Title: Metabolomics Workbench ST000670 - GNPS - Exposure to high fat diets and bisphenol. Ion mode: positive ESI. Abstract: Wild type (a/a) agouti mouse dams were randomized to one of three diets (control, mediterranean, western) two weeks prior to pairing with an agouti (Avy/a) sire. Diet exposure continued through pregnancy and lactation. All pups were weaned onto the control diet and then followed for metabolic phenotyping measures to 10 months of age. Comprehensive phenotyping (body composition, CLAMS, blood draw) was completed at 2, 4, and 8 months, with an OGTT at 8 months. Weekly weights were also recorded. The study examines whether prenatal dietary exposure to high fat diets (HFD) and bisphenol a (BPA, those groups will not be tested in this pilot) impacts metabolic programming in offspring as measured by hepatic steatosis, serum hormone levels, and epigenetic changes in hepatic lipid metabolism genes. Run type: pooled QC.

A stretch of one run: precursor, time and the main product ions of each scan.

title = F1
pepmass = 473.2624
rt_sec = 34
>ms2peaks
59.063	291
409.163	216
473.265	999

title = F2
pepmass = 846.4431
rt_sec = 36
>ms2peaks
119.086	130
135.080	45
281.139	100
415.210	999
432.237	430
846.440	245

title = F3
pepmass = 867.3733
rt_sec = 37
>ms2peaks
451.722	40
453.165	999
454.057	85
454.244	76
454.380	77
454.410	80
454.555	213
454.721	138
454.880	94
455.057	70
867.367	223

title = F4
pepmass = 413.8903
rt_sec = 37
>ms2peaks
119.085	217
156.095	88
255.125	42
263.093	114
397.199	999

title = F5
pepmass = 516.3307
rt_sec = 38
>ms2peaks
101.109	40
102.128	809
417.217	436
434.243	62
516.330	999

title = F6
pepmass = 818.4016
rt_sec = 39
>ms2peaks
119.085	154
135.079	46
281.138	61
387.184	179
404.207	100
415.210	999
432.237	491
453.166	654
516.335	41
535.166	53
818.410	162

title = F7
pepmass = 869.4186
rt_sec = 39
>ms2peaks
437.193	54
453.167	486
454.171	717
455.168	999

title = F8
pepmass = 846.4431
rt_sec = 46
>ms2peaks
119.086	91
281.138	60
415.211	999
432.238	294
846.443	121

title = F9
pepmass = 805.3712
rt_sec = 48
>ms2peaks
391.165	47
437.193	999
557.163	93
616.177	481
805.368	206

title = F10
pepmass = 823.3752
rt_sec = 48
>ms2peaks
409.174	143
437.193	999
453.167	40
455.169	68
805.367	45
823.377	328

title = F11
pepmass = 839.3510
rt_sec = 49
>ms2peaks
409.174	90
425.148	378
437.193	470
453.166	999
455.168	61
823.377	205
839.351	185

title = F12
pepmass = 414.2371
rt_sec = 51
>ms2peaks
119.085	999
133.065	85
135.080	248
159.116	42
175.014	44
257.058	62
263.128	286
313.119	769
369.182	594
386.210	66
397.201	820
414.235	671

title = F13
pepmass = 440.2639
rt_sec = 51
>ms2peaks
119.086	160
133.064	56
135.080	68
180.979	57
198.990	136
281.139	75
311.116	44
415.210	999
423.240	80
440.270	86

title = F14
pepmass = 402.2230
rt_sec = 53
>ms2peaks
133.064	999
171.116	42
251.127	561
385.201	121

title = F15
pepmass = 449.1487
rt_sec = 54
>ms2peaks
147.117	44
260.992	102
337.023	481
393.086	947
418.221	54
431.891	44
435.158	501
449.148	999

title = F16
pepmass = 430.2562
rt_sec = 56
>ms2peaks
133.065	999
251.128	619
279.122	51
350.102	48
385.200	110
406.168	47
413.199	55
423.158	611
430.259	390

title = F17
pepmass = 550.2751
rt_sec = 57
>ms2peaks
105.070	14
119.048	22
136.088	18
260.989	20
265.108	22
281.142	15
337.026	18
361.267	12
385.162	18
393.088	93
415.211	100
447.740	9
449.147	217
460.270	122
477.181	27
477.194	14
484.217	25
484.265	17
484.307	230
484.356	17
484.383	11
494.205	212
505.221	105
533.382	11
550.270	999

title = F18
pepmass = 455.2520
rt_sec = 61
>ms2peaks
59.062	441
119.084	48
407.134	508
407.180	999
407.289	53
455.252	718

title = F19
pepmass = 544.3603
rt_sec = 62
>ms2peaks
88.078	15
88.112	183
119.085	28
184.073	44
263.127	17
272.260	36
273.261	41
407.198	23
415.208	17
455.166	311
455.258	100
469.094	13
471.137	22
484.113	50
488.106	23
499.274	18
527.199	24
544.359	999

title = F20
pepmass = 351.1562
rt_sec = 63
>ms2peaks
159.110	64
193.062	291
277.083	306
303.228	59
313.141	211
319.230	133
321.203	153
321.211	92
321.241	999
337.180	125
337.213	827
337.238	63
337.265	125
351.157	192

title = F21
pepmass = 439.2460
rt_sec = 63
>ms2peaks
119.086	137
133.065	50
313.235	84
313.255	58
316.138	73
321.239	103
337.180	117
337.228	71
351.102	60
355.103	52
371.115	74
372.309	999
439.241	63

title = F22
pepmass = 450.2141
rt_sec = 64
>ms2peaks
119.085	437
161.129	43
261.101	82
279.192	57
295.222	44
313.236	125
316.102	45
337.176	47
338.029	47
349.098	180
351.099	48
372.312	999
397.314	57
405.161	206
409.176	69
415.316	121
433.151	89
433.179	502
433.201	71
439.157	107
439.201	431
439.255	143
450.213	515

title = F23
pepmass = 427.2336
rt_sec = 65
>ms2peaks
59.063	204
119.085	41
133.065	57
135.080	110
171.117	56
207.102	209
263.127	308
272.257	79
327.080	54
397.199	999
397.239	48
397.349	80
427.233	344

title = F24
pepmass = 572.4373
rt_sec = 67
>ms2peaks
184.073	527
550.324	45
555.411	55
568.338	999
572.435	221

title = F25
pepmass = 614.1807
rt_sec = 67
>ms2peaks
274.271	21
415.258	39
490.270	11
496.162	38
511.171	13
532.273	18
550.334	23
555.165	151
555.407	65
568.339	251
572.186	34
572.357	26
572.436	262
597.161	18
614.180	999

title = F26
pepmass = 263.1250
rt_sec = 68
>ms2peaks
69.035	93
83.049	51
95.052	328
99.046	111
101.008	169
104.991	344
119.019	471
119.082	153
133.063	291
135.077	195
161.066	315
161.077	142
179.042	337
179.078	562
221.124	999
222.807	84
222.912	251
227.189	422
263.124	681

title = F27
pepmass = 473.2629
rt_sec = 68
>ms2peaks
59.062	216
135.079	56
207.100	62
208.104	65
263.123	89
264.129	108
274.275	61
339.251	50
398.201	548
398.326	999
473.264	511

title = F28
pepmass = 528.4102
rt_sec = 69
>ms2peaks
184.073	870
387.278	57
502.328	62
511.387	58
520.338	999
528.410	201

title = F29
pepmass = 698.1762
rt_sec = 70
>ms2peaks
407.255	77
521.139	110
531.248	612
590.320	999
594.169	115
612.187	42
626.160	40
656.168	873
698.180	425

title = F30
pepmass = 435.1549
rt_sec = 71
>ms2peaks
149.023	103
199.075	180
279.151	53
299.159	389
399.210	170
399.251	999
399.332	781
435.154	458

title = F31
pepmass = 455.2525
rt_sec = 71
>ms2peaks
59.061	472
59.075	96
229.218	95
283.175	132
299.159	122
399.250	329
399.263	63
399.327	213
423.245	97
423.323	274
423.332	161
435.163	474
440.292	329
440.349	999
455.249	435

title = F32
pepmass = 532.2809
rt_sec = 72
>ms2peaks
311.255	46
457.232	620
473.207	95
512.330	155
515.352	78
516.305	999
532.281	512

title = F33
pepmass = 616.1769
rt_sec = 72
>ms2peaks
184.072	11
498.153	10
523.219	53
526.325	11
544.340	40
557.161	104
582.293	209
616.176	999

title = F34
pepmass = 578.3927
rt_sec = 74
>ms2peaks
184.072	363
502.324	48
507.248	317
520.340	999
566.320	547
575.347	41
578.393	84

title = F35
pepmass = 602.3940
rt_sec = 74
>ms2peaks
184.073	293
520.340	207
526.329	48
544.338	999
566.319	68
602.389	68

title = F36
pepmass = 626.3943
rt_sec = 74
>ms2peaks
104.107	49
184.073	144
499.211	41
502.261	63
520.348	45
544.334	102
547.224	49
550.326	66
558.288	87
559.169	54
566.317	55
568.338	999
606.294	193
618.182	383
618.308	391
626.399	57

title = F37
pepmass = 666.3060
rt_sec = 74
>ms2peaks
343.194	107
367.193	108
503.183	43
523.212	104
526.262	129
568.338	264
582.284	371
606.288	135
618.185	44
618.319	57
626.329	80
642.304	999
642.480	88
666.309	426

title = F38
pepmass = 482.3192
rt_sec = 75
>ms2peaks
104.108	47
184.073	315
337.273	444
434.259	93
464.317	55
478.319	999
482.323	715

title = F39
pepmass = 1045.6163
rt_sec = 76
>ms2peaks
184.073	691
520.337	365
544.338	405
550.327	226
568.339	999
1045.622	282

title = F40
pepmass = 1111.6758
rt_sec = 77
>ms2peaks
184.073	10
520.337	7
526.330	7
544.339	100
568.338	72
1087.671	157
1111.671	999
